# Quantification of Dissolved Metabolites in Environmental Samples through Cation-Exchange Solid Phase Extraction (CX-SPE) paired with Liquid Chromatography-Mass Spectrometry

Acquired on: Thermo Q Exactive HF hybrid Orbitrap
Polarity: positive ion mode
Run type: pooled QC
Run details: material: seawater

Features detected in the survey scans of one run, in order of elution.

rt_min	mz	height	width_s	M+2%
0.08	105.070	6.0e4	9	-
0.10	150.103	1.4e5	4	-
0.10	87.019	1.4e5	3	-
0.10	297.083	1.4e5	3	-
0.10	115.051	1.1e5	5	-
0.10	119.086	9.3e4	4	-
0.10	139.074	8.7e4	7	-
0.10	87.081	8.7e4	3	-
0.10	108.056	8.7e4	5	-
0.10	115.076	8.6e4	6	-
0.10	149.045	8.3e4	3	-
0.10	170.027	8.1e4	5	-
0.10	73.029	8.0e4	3	-
0.10	113.060	8.0e4	7	-
0.10	95.086	7.9e4	6	-
0.10	159.011	7.8e4	3	-
0.10	135.079	7.6e4	3	-
0.10	101.035	7.4e4	5	-
0.10	164.118	7.1e4	5	-
0.10	224.063	6.6e4	3	-
0.10	208.043	6.4e4	3	-
0.10	69.071	6.2e4	3	-
0.10	79.055	6.0e4	3	-
0.10	109.102	5.9e4	5	-
0.10	214.904	5.6e4	3	-
0.10	148.039	5.5e4	3	-
0.10	135.067	5.4e4	5	-
0.10	76.040	5.3e4	6	-
0.10	111.044	5.0e4	3	-
0.10	103.039	4.5e4	3	-
0.10	228.105	4.3e4	5	-
0.10	121.101	4.2e4	4	-
0.10	225.061	4.2e4	3	-
0.10	97.102	4.1e4	3	-
0.10	67.055	3.8e4	3	-
0.10	83.048	3.8e4	3	-
0.10	126.983	3.5e4	4	-
0.10	239.237	3.3e4	3	-
0.10	123.044	3.3e4	3	-
0.10	159.138	3.2e4	3	-
0.10	117.091	3.2e4	3	-
0.10	69.034	2.9e4	3	-
0.10	114.074	2.9e4	3	-
0.10	127.050	2.8e4	13	-
0.10	113.024	2.7e4	3	-
0.10	102.019	2.7e4	3	-
0.10	399.347	2.4e4	3	-
0.10	93.071	2.2e4	3	-
0.10	137.060	2.1e4	3	-
0.12	71.061	9.1e4	8	-
0.12	226.054	4.1e4	25	-
0.14	89.035	1.4e5	5	-
0.14	102.055	1.3e5	5	-
0.14	228.069	1.3e5	12	-
0.14	117.066	1.2e5	5	-
0.14	136.062	1.0e5	33	-
0.14	100.051	8.3e4	7	-
0.14	116.071	7.6e4	11	-
0.14	227.797	3.2e4	8	-
0.15	100.087	1.4e5	6	-
0.15	460.270	1.3e5	10	-
0.15	129.066	1.3e5	16	-
0.15	284.197	1.3e5	8	-
0.15	141.102	9.1e4	5	-
0.15	394.190	7.7e4	9	-
0.15	98.061	6.7e4	9	-
0.15	144.138	6.2e4	28	-
0.15	122.060	6.2e4	16	-
0.15	533.351	5.6e4	9	-
0.15	144.077	5.6e4	10	-
0.15	128.071	4.0e4	12	-
0.15	398.217	3.7e4	5	-
0.15	121.029	3.1e4	15	-
0.17	339.265	1.3e5	5	-
0.17	210.058	1.1e5	16	-
0.17	380.174	1.1e5	8	-
0.17	256.133	1.0e5	5	-
0.17	136.022	9.5e4	30	-
0.17	336.148	9.0e4	6	-
0.17	398.265	5.1e4	11	-
0.17	358.234	4.9e4	12	-
0.17	108.045	4.9e4	13	-
0.17	252.138	4.1e4	27	-
0.17	449.265	4.1e4	10	-
0.17	60.067	3.9e4	91	-
0.17	134.097	3.8e4	40	-
0.17	432.388	2.9e4	11	-
0.17	302.223	2.3e4	10	-
0.18	398.125	7.5e4	11	-
0.18	336.326	5.7e4	27	-
0.18	319.055	3.1e4	75	-
0.20	88.051	4.9e4	80	-
0.20	316.176	4.6e4	12	-
0.20	126.078	4.5e4	26	-
0.20	75.996	4.2e4	22	-
0.20	130.061	2.8e4	10	-
0.22	213.094	1.2e5	31	-
0.22	90.011	4.6e4	24	-
0.22	78.956	3.4e4	45	-
0.22	120.081	2.9e4	31	-
